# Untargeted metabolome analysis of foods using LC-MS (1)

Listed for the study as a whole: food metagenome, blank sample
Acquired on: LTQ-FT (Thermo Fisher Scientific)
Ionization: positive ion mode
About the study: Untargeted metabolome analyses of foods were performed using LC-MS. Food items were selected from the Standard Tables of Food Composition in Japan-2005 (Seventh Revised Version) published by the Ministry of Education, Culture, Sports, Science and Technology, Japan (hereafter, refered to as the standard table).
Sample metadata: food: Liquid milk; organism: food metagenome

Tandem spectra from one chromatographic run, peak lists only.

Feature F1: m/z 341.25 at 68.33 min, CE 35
{147.0204, 2},{149.1834, 2},{161.0096, 3},{201.1671, 2},{217.0483, 2},{247.2528, 4},{323.3194, 100}

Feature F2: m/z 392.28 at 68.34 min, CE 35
{127.0513, 17},{148.9660, 100},{149.9723, 48},{154.9670, 13},{166.9628, 49},{167.9250, 21},{172.0172, 13},{207.1265, 28},{216.2744, 17},{248.2504, 21},{255.1330, 17},{260.9261, 16},{261.8308, 19},{278.7659, 31},{280.0160, 55},{303.1806, 14},{305.9533, 19},{314.8821, 17},{339.2398, 16},{343.2117, 70},{374.2156, 66},{375.1335, 41}

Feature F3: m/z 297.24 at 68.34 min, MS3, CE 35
{182.2415, 12},{194.2148, 4},{195.2502, 5},{209.0187, 3},{210.2612, 5},{224.1314, 8},{227.0154, 2},{235.2738, 16},{236.9792, 83},{238.1944, 15},{241.5589, 9},{251.2228, 17},{252.3848, 11},{269.2172, 100},{279.1674, 10}

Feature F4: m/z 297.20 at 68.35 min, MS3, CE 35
{182.7192, 3},{209.2189, 13},{210.2119, 2},{223.1375, 2},{225.3382, 4},{227.1410, 3},{237.2592, 37},{238.2479, 23},{239.1721, 14},{251.2280, 14},{252.2977, 4},{253.2890, 3},{269.1520, 100},{270.3029, 24},{279.6759, 3}

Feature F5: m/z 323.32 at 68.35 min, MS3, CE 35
{120.8955, 10},{128.9930, 14},{162.9122, 10},{165.3386, 9},{171.0699, 88},{173.4320, 5},{183.2004, 25},{211.2661, 6},{213.0258, 21},{223.2745, 9},{245.3164, 25},{247.4265, 50},{248.9536, 20},{267.2820, 55},{277.3583, 27},{281.2627, 8},{295.3673, 26},{305.4450, 100}

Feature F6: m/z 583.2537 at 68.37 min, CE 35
{210.2656, 2},{238.2057, 2},{269.1199, 6},{297.2194, 100},{298.2397, 51},{299.2842, 19},{300.2787, 6},{414.2637, 2},{462.3899, 2},{511.3764, 4},{525.3718, 2},{539.4457, 7},{540.3863, 9},{548.8964, 3},{565.4286, 18},{566.4258, 36},{567.2805, 6}

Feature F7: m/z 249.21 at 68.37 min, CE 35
{100.9384, 4},{114.8532, 21},{133.1587, 3},{149.0361, 2},{172.9927, 100},{175.0697, 4},{189.0259, 2},{191.0936, 3},{193.1014, 2},{207.0508, 2},{231.0322, 28},{235.2343, 4}

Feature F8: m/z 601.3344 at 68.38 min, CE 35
{347.2187, 63},{423.3172, 81},{467.3347, 77},{501.9814, 100},{511.2906, 92},{525.8672, 39},{555.3053, 51},{573.4678, 78},{582.9468, 35},{584.3535, 36},{585.0962, 61}

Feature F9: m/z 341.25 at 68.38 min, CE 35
{121.0590, 3},{148.9792, 2},{217.0163, 4},{245.1630, 4},{247.2191, 2},{297.2088, 3},{305.2432, 4},{323.3397, 100}

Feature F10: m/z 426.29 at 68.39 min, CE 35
{147.0536, 18},{157.1222, 7},{178.0891, 6},{187.1583, 10},{231.1441, 9},{252.2604, 13},{266.3060, 6},{281.2088, 9},{325.9786, 6},{337.2749, 8},{355.3466, 46},{357.1887, 6},{364.1581, 8},{373.1392, 78},{377.1374, 10},{382.1635, 9},{384.9688, 8},{390.8549, 44},{394.9485, 8},{407.7301, 28},{408.7152, 100},{416.9970, 50}

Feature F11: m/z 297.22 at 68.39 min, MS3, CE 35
{196.0069, 3},{203.9870, 3},{209.1607, 15},{210.3553, 7},{223.2215, 4},{237.0255, 37},{238.1641, 21},{239.1379, 6},{243.3842, 2},{251.1935, 8},{252.2758, 3},{253.2118, 7},{255.1307, 5},{267.1893, 6},{269.1631, 100},{270.1797, 42},{279.2000, 15},{282.4941, 3}

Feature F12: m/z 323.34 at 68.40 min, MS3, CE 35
{111.0357, 5},{123.1169, 6},{130.7064, 12},{135.1570, 5},{149.0148, 9},{154.9930, 8},{169.1981, 26},{183.0977, 9},{185.3018, 7},{188.9510, 6},{205.1090, 13},{219.2502, 16},{223.4232, 7},{239.0771, 8},{245.3746, 14},{247.1773, 20},{261.1922, 4},{267.4549, 10},{277.3240, 6},{287.3451, 18},{295.4023, 7},{305.4250, 100}

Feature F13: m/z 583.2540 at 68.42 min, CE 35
{269.2557, 10},{271.1962, 2},{279.9176, 3},{297.2699, 100},{298.3525, 36},{299.2247, 18},{300.2430, 4},{313.3535, 3},{405.4628, 3},{470.3495, 4},{496.2610, 4},{505.4711, 3},{511.4139, 7},{525.3758, 2},{539.2329, 6},{540.3954, 12},{541.4261, 3},{565.5117, 13},{566.5568, 49},{567.3407, 4}

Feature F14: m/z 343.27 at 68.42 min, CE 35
{253.2937, 3},{307.3066, 3},{325.2507, 100},{326.0648, 3}

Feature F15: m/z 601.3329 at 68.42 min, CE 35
{243.2959, 68},{301.1191, 100},{316.3297, 43},{385.1245, 23},{427.4583, 50},{513.2889, 60},{524.3309, 53},{544.8120, 83},{560.8787, 65},{564.9520, 45},{583.7626, 28}

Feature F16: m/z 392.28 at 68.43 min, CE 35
{148.9930, 9},{151.0011, 6},{155.1846, 12},{167.9769, 6},{185.1164, 8},{225.2045, 6},{237.1747, 28},{246.1563, 23},{247.1852, 19},{263.9689, 24},{278.6961, 66},{288.1656, 14},{305.8258, 15},{307.0024, 23},{316.8137, 45},{324.8254, 9},{338.3186, 24},{340.8025, 41},{343.1756, 100},{356.3949, 8},{374.2976, 38},{375.1800, 40}

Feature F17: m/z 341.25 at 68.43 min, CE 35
{143.1035, 2},{158.1888, 2},{247.1182, 5},{253.2646, 2},{299.2380, 6},{305.2871, 4},{323.2893, 100}

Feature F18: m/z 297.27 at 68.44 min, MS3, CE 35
{130.9370, 4},{166.1434, 8},{196.0258, 2},{209.0000, 22},{209.9283, 8},{223.1955, 4},{237.2059, 37},{238.2519, 50},{239.0720, 4},{243.2206, 2},{251.1911, 6},{252.1451, 9},{253.1182, 4},{254.1607, 5},{255.2555, 11},{255.9731, 9},{269.1644, 100},{270.3806, 39},{279.3953, 2},{280.1522, 5}

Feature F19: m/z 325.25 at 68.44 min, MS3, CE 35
{108.9257, 7},{123.2200, 7},{124.9614, 3},{126.9569, 3},{129.0668, 8},{142.8853, 7},{144.8650, 5},{151.0274, 5},{155.0953, 6},{157.1605, 3},{182.9773, 6},{211.2006, 5},{215.0168, 10},{223.4574, 4},{243.1986, 7},{247.3653, 27},{255.3111, 12},{265.3041, 6},{279.5817, 7},{289.0004, 5},{307.2261, 100},{309.1684, 5}

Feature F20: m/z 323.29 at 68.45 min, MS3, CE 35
{107.0355, 31},{121.1365, 14},{151.0976, 25},{153.1346, 12},{155.1483, 12},{167.2745, 22},{169.1302, 12},{183.0572, 100},{195.0418, 18},{197.1563, 24},{211.1300, 15},{225.0865, 24},{229.3345, 14},{239.0943, 13},{245.4170, 48},{247.3659, 19},{267.0971, 17},{279.4258, 20},{281.4538, 24},{287.3183, 18},{305.2353, 60},{307.5460, 20}

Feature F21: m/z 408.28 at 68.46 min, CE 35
{167.0725, 16},{181.2337, 23},{211.2432, 32},{227.2896, 12},{251.2424, 27},{259.0874, 14},{292.2710, 21},{317.9581, 24},{323.3955, 100},{337.2590, 52},{349.1224, 32},{359.2495, 16},{372.9761, 10},{390.2412, 73},{391.0558, 88},{391.9790, 8}

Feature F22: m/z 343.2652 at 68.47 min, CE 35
{307.2670, 4},{325.2602, 100}

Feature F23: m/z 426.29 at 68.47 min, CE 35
{183.1692, 5},{221.1258, 3},{247.0140, 3},{265.1682, 2},{279.9276, 2},{282.2805, 4},{336.1725, 7},{337.4149, 3},{338.9144, 2},{341.3030, 2},{355.2194, 8},{355.8668, 2},{365.8529, 3},{368.9755, 3},{373.3072, 100},{381.8252, 2},{390.6737, 19},{391.3372, 23},{408.2763, 17},{409.1738, 7},{416.9102, 8}

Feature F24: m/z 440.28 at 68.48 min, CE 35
{184.0114, 14},{285.1789, 4},{346.2089, 2},{399.0004, 2},{422.3246, 100}

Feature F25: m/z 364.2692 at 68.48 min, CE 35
{113.0130, 10},{120.8802, 7},{122.9898, 9},{147.0015, 6},{149.1781, 9},{165.0757, 25},{185.0873, 5},{197.0533, 6},{204.0239, 7},{219.0611, 6},{246.2277, 10},{251.3107, 9},{303.2255, 6},{305.1060, 94},{308.7777, 5},{315.0220, 8},{317.1793, 17},{320.9443, 10},{328.6925, 21},{346.4019, 51},{347.2495, 100},{350.1457, 8}

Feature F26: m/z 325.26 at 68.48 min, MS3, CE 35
{97.0241, 3},{119.0921, 4},{131.1720, 6},{140.7857, 6},{145.2132, 9},{150.7914, 4},{155.0747, 4},{159.1789, 3},{184.6850, 9},{193.1568, 3},{197.1014, 2},{211.2850, 13},{223.0852, 16},{225.1542, 15},{236.9238, 2},{247.2699, 51},{251.2952, 8},{289.3823, 6},{297.2604, 8},{307.3061, 100},{308.7982, 8}

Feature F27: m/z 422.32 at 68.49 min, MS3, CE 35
{162.8427, 7},{182.6328, 5},{227.0182, 3},{363.2820, 100}

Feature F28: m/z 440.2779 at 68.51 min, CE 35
{184.1019, 27},{405.1442, 2},{422.3356, 100}

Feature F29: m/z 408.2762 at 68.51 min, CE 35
{157.0862, 32},{167.0521, 22},{178.8976, 21},{255.3174, 93},{268.9722, 19},{306.2762, 21},{322.2341, 21},{323.3475, 75},{334.1436, 30},{337.3846, 100},{341.2271, 75},{348.0909, 21},{350.2263, 18},{359.1853, 48},{361.2008, 67},{364.3136, 47},{371.3555, 88},{372.1447, 33},{377.3254, 37},{389.2519, 22},{399.4669, 89},{403.2807, 35}

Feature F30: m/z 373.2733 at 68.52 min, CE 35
{319.3325, 4},{337.3359, 12},{355.3245, 100}

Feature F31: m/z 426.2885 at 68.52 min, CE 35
{139.1731, 3},{231.1821, 2},{235.1520, 3},{272.1995, 4},{335.6688, 3},{336.4053, 4},{373.3346, 100},{391.0163, 34},{408.3294, 13},{409.1652, 9}

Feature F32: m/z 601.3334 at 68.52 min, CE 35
{203.2319, 11},{251.2383, 25},{293.2370, 53},{306.7545, 10},{485.6815, 8},{503.1256, 9},{515.2857, 25},{539.6928, 18},{557.9901, 15},{563.0724, 44},{565.2026, 82},{565.9250, 66},{583.2535, 100}

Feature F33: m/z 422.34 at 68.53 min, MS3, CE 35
{122.9828, 4},{363.2105, 100}

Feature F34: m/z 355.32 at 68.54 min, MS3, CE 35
{145.3127, 13},{183.0733, 9},{195.1626, 5},{199.1924, 21},{201.0796, 11},{209.1909, 10},{213.1479, 24},{215.2232, 9},{223.2160, 7},{227.1865, 22},{241.1951, 20},{245.2219, 20},{247.1381, 8},{255.2798, 12},{271.1337, 5},{273.2759, 13},{295.3035, 21},{299.3260, 5},{309.3308, 9},{313.2773, 9},{319.2006, 48},{337.3523, 100}

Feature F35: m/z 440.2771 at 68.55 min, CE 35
{184.0278, 22},{422.3823, 100}

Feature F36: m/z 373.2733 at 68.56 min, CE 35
{319.3863, 6},{337.2056, 10},{355.3161, 100}

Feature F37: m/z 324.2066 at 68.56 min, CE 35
{212.1939, 3},{268.2275, 100}

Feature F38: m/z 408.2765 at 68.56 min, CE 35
{152.9953, 29},{171.0048, 25},{179.0712, 18},{201.0641, 24},{211.0162, 24},{214.1998, 17},{255.1592, 36},{287.0442, 47},{295.2358, 40},{297.3670, 22},{308.3603, 22},{323.3129, 39},{337.1544, 39},{348.7419, 30},{349.3601, 16},{354.3385, 23},{355.2056, 27},{359.2473, 82},{362.0019, 16},{367.1326, 40},{389.8982, 100},{391.4438, 40}

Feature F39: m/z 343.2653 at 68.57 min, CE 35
{294.3644, 3},{307.2407, 4},{325.2154, 100},{326.0580, 3}

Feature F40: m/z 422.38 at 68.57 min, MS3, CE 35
{162.9837, 6},{181.0639, 5},{182.9035, 5},{363.2565, 100}

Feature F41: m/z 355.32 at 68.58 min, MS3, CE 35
{143.1469, 9},{145.0810, 13},{183.2451, 9},{185.2077, 14},{187.2472, 12},{189.3249, 17},{199.0449, 36},{201.2985, 8},{209.3297, 25},{213.1146, 44},{223.1709, 19},{227.1185, 74},{237.3171, 9},{241.1987, 30},{245.2209, 39},{255.2019, 26},{259.1006, 18},{261.1829, 25},{273.3694, 18},{295.2376, 16},{319.2758, 78},{337.2355, 100}

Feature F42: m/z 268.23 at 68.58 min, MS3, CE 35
{212.0443, 100},{252.2156, 6}

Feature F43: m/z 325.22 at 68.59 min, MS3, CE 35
{108.8179, 10},{110.8854, 9},{123.1147, 18},{129.0704, 13},{154.9526, 9},{157.1326, 9},{159.1916, 13},{169.0038, 37},{177.1478, 8},{195.1553, 8},{199.2105, 10},{200.9583, 9},{209.2657, 21},{219.5117, 16},{225.2807, 17},{229.1283, 9},{247.2537, 59},{269.3399, 39},{279.1203, 17},{289.2451, 11},{297.3005, 12},{307.3825, 100}

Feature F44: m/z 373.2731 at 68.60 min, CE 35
{319.3390, 3},{337.2573, 11},{355.3368, 100}

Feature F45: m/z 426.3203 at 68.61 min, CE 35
{297.1964, 2},{355.3461, 28},{372.7325, 12},{373.3647, 100},{389.9662, 3},{391.0952, 24},{409.1638, 2}

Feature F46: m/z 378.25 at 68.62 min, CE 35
{122.9978, 9},{134.8563, 10},{138.9753, 25},{141.0689, 10},{154.9935, 13},{173.0330, 14},{177.1392, 8},{186.0720, 8},{197.0547, 13},{241.1853, 9},{273.2198, 10},{273.9706, 9},{288.0927, 21},{292.1844, 12},{307.2947, 15},{318.2087, 8},{329.0252, 35},{337.2971, 8},{341.1330, 12},{342.9547, 100},{360.1013, 79},{361.0203, 74}

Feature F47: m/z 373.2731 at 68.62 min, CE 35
{320.1786, 4},{325.1924, 3},{338.2745, 9},{343.2166, 3},{355.2811, 5},{356.3074, 100}

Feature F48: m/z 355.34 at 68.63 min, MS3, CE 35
{145.0915, 7},{159.1223, 7},{161.0543, 6},{199.0872, 23},{209.1540, 11},{213.1637, 13},{227.1451, 43},{237.1309, 10},{239.3071, 6},{241.1996, 35},{245.2133, 24},{247.1672, 8},{253.4121, 5},{255.1592, 16},{259.2147, 5},{273.2500, 14},{285.1440, 10},{295.3823, 11},{299.3663, 7},{309.3629, 7},{319.3794, 65},{337.2558, 100}

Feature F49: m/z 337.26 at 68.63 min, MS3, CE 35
{197.0979, 6},{209.1148, 18},{211.2654, 3},{213.0526, 4},{227.1533, 13},{236.8549, 3},{267.3070, 3},{281.3198, 6},{319.2863, 100}

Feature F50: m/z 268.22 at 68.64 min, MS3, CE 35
{212.0618, 100},{252.1968, 6}

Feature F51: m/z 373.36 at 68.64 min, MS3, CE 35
{261.2972, 2},{319.4626, 8},{337.4092, 10},{355.3099, 100}

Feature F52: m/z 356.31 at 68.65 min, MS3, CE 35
{146.9540, 6},{148.1245, 11},{158.2325, 7},{160.2250, 11},{202.0151, 9},{209.2507, 15},{214.2381, 11},{227.1476, 6},{228.0780, 7},{230.2247, 7},{242.2205, 11},{245.2473, 7},{246.0949, 10},{255.0297, 8},{256.3265, 8},{266.4239, 6},{274.2755, 8},{278.1813, 8},{296.3667, 13},{310.3929, 7},{320.3082, 99},{338.3436, 100}

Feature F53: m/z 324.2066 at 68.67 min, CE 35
{212.0451, 3},{268.1237, 100}

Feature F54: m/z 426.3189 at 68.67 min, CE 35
{355.3122, 16},{373.2022, 100},{390.4526, 7},{391.2762, 11},{408.0774, 3},{409.0704, 3}

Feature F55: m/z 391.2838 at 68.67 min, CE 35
{121.0178, 7},{122.8397, 10},{136.0789, 7},{145.0978, 30},{149.1520, 35},{149.9332, 40},{166.9428, 30},{167.8999, 18},{173.0473, 10},{181.0184, 8},{261.2674, 23},{280.1559, 48},{302.3238, 7},{325.0876, 15},{343.1490, 86},{347.8174, 16},{348.4184, 7},{356.4151, 18},{357.0622, 28},{361.7806, 21},{374.3022, 100},{375.2773, 14}

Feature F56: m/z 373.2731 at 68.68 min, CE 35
{257.3213, 3},{320.3926, 6},{324.6712, 2},{338.2242, 9},{355.8096, 17},{356.4191, 100}

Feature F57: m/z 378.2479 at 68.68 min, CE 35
{127.1515, 17},{133.1254, 12},{139.0164, 11},{140.8478, 17},{143.1874, 12},{144.9634, 21},{154.9174, 16},{165.1934, 14},{178.8696, 10},{183.0974, 12},{267.1228, 18},{279.1622, 10},{288.9070, 11},{292.9911, 12},{318.1878, 19},{320.0061, 9},{326.8965, 9},{342.6724, 45},{343.3987, 15},{347.1123, 19},{360.2107, 100},{361.2905, 68}

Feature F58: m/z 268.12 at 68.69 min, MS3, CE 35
{212.0833, 100},{252.2098, 13}

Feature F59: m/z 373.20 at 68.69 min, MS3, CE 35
{319.2611, 4},{337.3215, 9},{355.2836, 100}

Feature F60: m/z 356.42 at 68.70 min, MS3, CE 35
{145.0807, 17},{157.1068, 10},{159.2404, 12},{182.0880, 20},{199.0052, 15},{210.0869, 22},{211.0638, 13},{214.1777, 8},{216.4512, 13},{228.2158, 44},{241.3541, 35},{242.2397, 26},{246.1153, 59},{247.0556, 15},{256.4376, 9},{262.4286, 13},{268.4311, 7},{287.2069, 11},{300.1113, 24},{320.4001, 39},{326.0409, 9},{338.3979, 100}

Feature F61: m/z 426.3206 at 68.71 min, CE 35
{355.2832, 21},{373.2353, 100},{390.9769, 19},{408.1047, 4}

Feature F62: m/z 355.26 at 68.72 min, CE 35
{159.0858, 4},{187.2375, 3},{199.0961, 6},{201.1508, 3},{207.0598, 3},{209.1276, 8},{213.1942, 6},{215.1447, 5},{227.0862, 13},{236.9328, 4},{241.2442, 9},{245.1898, 15},{247.0604, 3},{255.2628, 8},{259.2025, 11},{261.1903, 6},{273.3210, 6},{293.3162, 4},{295.3221, 8},{319.2314, 24},{337.2599, 100},{346.0215, 4}

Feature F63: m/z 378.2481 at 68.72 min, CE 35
{120.9255, 12},{145.1019, 17},{147.0338, 13},{162.9102, 19},{171.0271, 21},{176.9991, 14},{201.7637, 10},{213.0077, 12},{215.2448, 17},{216.9526, 12},{233.1777, 21},{288.1654, 11},{288.9553, 11},{291.1454, 20},{309.2661, 13},{316.0928, 18},{328.7487, 15},{342.2949, 19},{343.3091, 47},{360.1942, 71},{361.2265, 100},{363.3877, 24}
